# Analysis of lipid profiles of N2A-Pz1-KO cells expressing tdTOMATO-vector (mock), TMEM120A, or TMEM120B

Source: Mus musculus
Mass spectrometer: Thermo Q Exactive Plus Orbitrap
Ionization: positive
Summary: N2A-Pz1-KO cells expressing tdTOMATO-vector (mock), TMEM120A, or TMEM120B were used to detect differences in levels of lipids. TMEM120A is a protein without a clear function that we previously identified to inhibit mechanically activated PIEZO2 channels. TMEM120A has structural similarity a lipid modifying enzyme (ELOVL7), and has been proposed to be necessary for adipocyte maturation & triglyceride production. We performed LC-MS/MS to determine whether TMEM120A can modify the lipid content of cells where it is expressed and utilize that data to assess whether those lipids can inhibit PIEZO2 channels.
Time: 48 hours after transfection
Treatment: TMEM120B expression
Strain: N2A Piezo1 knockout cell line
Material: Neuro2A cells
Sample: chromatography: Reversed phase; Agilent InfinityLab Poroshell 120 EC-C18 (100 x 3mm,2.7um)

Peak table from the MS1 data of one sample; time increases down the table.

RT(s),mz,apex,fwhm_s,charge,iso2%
684,329.245,4.4e5,19,-,-
684,401.373,3.5e5,11,1,-
684,734.496,3.1e5,13,-,-
684,365.135,2.3e5,24,-,-
684,774.563,1.7e5,10,1,-
684,565.349,1.6e5,10,-,-
684,390.302,1.2e5,9,1,103
684,335.255,1.1e5,10,-,-
684,383.213,1.0e5,12,-,-
685,560.394,3.6e5,10,1,-
685,367.335,1.7e5,10,-,-
685,772.613,1.5e5,9,1,-
685,479.315,1.2e5,9,1,-
685,423.355,1.1e5,9,-,-
685,414.374,1.1e5,10,-,-
685,376.159,1.0e5,18,-,-
685,301.211,6.3e5,11,1,-
685,678.506,3.2e5,10,1,-
685,732.514,2.9e5,9,1,-
685,903.397,1.1e5,12,-,-
685,478.177,1.1e5,10,-,-
685,426.357,8.3e4,13,-,-
686,337.271,7.4e5,12,-,-
686,402.338,7.0e5,8,1,-
686,337.104,2.0e5,23,-,-
686,442.352,1.4e5,11,1,-
686,372.347,1.3e5,14,-,-
686,534.436,1.2e5,19,-,-
686,406.297,1.1e5,9,1,100
686,330.248,9.8e4,19,-,-
686,304.261,8.8e4,22,-,-
686,487.375,7.5e5,10,-,-
686,841.506,5.0e5,10,1,14
686,407.293,5.0e5,10,1,-
686,482.420,4.6e5,10,1,-
686,381.277,1.5e5,15,1,-
686,443.388,1.1e5,10,1,-
686,433.366,8.8e4,9,1,-
687,558.352,7.7e5,13,1,7
687,461.398,5.8e5,10,1,-
687,375.156,3.2e5,23,-,-
687,355.335,1.3e5,10,-,-
687,863.488,1.3e5,10,1,-
687,415.356,1.2e5,15,1,-
687,419.351,1.0e5,10,-,-
687,696.517,9.1e4,13,1,-
687,383.330,8.0e5,11,1,-
687,694.501,9.7e4,10,-,-
687,399.325,9.4e4,21,-,-
688,604.433,2.4e5,14,-,-
688,488.379,2.3e5,11,-,-
688,477.393,1.3e5,11,1,-
688,397.271,1.0e5,13,-,-
688,510.451,3.5e5,11,1,-
688,404.373,2.9e5,12,-,-
688,338.274,1.8e5,10,-,-
688,430.369,1.4e5,9,-,-
688,580.334,1.4e5,15,1,-
689,342.308,2.3e5,12,-,-
689,728.587,1.3e5,10,1,-
689,327.289,8.6e4,13,-,-
689,311.305,4.0e5,12,-,-
689,516.425,1.7e5,13,-,-
689,365.313,1.5e5,10,-,-
689,605.436,9.6e4,12,-,-
689,1153.173,8.4e4,8,1,-
690,460.363,5.5e5,13,1,-
690,355.284,1.3e5,11,-,-
690,503.413,1.2e5,11,-,-
690,446.346,9.9e4,12,-,-
690,552.498,2.8e5,11,1,-
690,392.373,1.1e5,12,-,-
691,566.514,1.4e5,12,-,-
691,678.397,1.1e5,13,2,-
691,425.304,1.1e5,12,1,-
691,704.521,8.4e4,16,-,-
692,502.410,4.1e5,12,-,-
692,736.548,1.6e5,19,1,-
692,488.394,1.1e5,16,1,-
692,1005.013,1.1e5,12,-,-
692,312.308,1.0e5,10,-,-
692,390.321,1.1e5,23,-,-
693,362.289,7.5e5,11,1,-
693,379.329,4.8e5,10,1,-
693,444.452,9.9e4,13,-,-
694,351.226,1.8e5,11,1,-
694,423.323,1.7e5,10,1,-
694,748.548,1.5e5,16,1,-
694,766.485,9.9e4,15,-,-
694,562.386,5.7e5,13,1,-
694,538.422,4.5e5,12,-,-
694,778.558,1.6e5,22,-,-
694,684.561,1.5e5,11,1,-
694,677.895,1.5e5,13,-,-
694,560.405,8.9e4,11,-,-
695,402.344,2.2e5,11,-,-
695,342.336,1.7e5,16,1,-
695,381.347,1.7e5,11,1,-
695,403.361,2.3e5,13,-,-
695,746.532,1.6e5,12,-,-
696,539.426,1.4e5,11,-,-
696,950.634,8.9e4,10,1,-
696,428.354,8.3e4,11,-,-
696,374.305,3.2e5,10,1,-
696,353.302,3.2e5,12,1,-
696,386.334,1.1e5,13,-,-
696,379.260,1.0e5,9,1,-
697,313.321,8.2e5,10,1,-
697,351.286,5.5e5,10,1,-
697,334.274,4.8e5,10,-,-
697,331.320,2.9e5,11,1,-
697,711.536,2.7e5,9,-,-
697,393.344,2.3e5,11,1,-
697,584.368,1.1e5,12,-,-
697,311.294,7.4e5,10,1,-
697,407.313,6.1e5,13,1,-
697,363.286,3.1e5,12,-,-
697,458.467,1.9e5,13,1,-
697,466.425,1.4e5,8,1,-
697,339.229,1.1e5,8,1,-
697,397.342,1.1e5,9,-,-
698,348.347,2.1e5,12,-,-
698,367.320,1.7e5,12,1,-
698,378.336,8.5e4,12,-,-
698,335.303,2.6e5,10,1,-
698,427.358,1.0e5,9,-,-
699,385.331,5.0e5,13,-,-
699,798.278,3.1e5,16,1,-
699,300.289,1.8e5,11,-,-
699,335.277,1.2e5,11,-,-
699,480.406,9.9e4,8,-,-
699,476.394,9.8e4,11,-,-
699,358.379,8.3e4,10,-,-
699,398.362,8.3e4,13,-,-
699,776.296,8.0e5,16,1,-
699,466.354,2.1e5,9,1,-
699,490.427,2.0e5,9,-,-
699,520.493,1.9e5,10,1,-
699,457.328,1.6e5,12,-,-
699,383.276,1.4e5,11,1,-
699,511.358,1.3e5,10,1,-
699,317.247,1.0e5,11,-,-
700,462.395,6.0e5,7,1,-
700,506.477,4.5e5,10,-,-
700,356.279,2.6e5,11,1,-
700,450.414,2.4e5,11,1,-
700,378.321,1.8e5,9,-,-
700,485.361,1.6e5,12,-,-
700,355.299,1.5e5,13,-,-
700,821.354,1.5e5,15,-,-
700,409.230,1.4e5,15,-,-
700,358.307,1.1e5,10,-,-
700,336.325,3.6e5,13,1,-
700,310.274,2.0e5,11,1,-
700,640.535,1.4e5,11,1,-
700,863.401,1.0e5,8,1,-
700,494.360,9.9e4,12,-,-
700,301.293,9.5e4,9,-,-
700,414.357,9.0e4,16,-,-
701,414.430,2.4e5,12,-,-
701,492.461,1.4e5,10,1,-
701,328.320,1.3e5,12,-,-
701,346.295,1.2e5,24,-,-
701,472.483,1.1e5,14,-,-
702,752.543,5.4e5,14,1,14
702,421.379,2.4e5,9,-,-
702,758.285,2.1e5,22,1,-
702,774.524,1.8e5,13,1,-
702,507.481,1.4e5,11,-,-
702,356.264,1.4e5,11,-,-
703,720.516,3.3e5,13,1,15
703,429.405,1.4e5,11,1,-
704,355.260,6.1e5,11,-,-
704,532.474,9.0e4,9,-,-
704,465.376,2.4e5,11,1,-
704,632.389,2.1e5,12,1,-
705,383.315,2.4e5,11,-,-
705,450.357,1.5e5,10,1,-
706,418.352,2.5e5,12,-,-
706,423.307,1.7e5,13,-,-
706,422.326,1.6e5,10,-,-
706,354.311,1.1e5,11,-,-
706,464.373,7.4e5,11,-,-
706,596.509,1.6e5,10,-,-
706,327.336,1.0e5,11,-,-
707,358.331,2.7e5,27,1,-
707,424.254,1.0e5,10,-,-
707,437.345,4.1e5,11,-,-
708,548.451,2.5e5,12,-,-
708,407.228,1.1e5,9,-,-
708,783.573,9.3e4,7,-,-
708,758.493,7.0e5,12,1,11
708,383.363,2.4e5,12,-,-
709,430.352,3.9e5,11,1,-
709,430.389,1.8e5,11,-,-
709,467.370,1.2e5,11,1,-
709,428.373,1.3e5,11,-,-
709,553.407,1.1e5,13,-,-
709,390.348,1.0e5,11,-,-
710,326.313,4.3e5,11,1,-
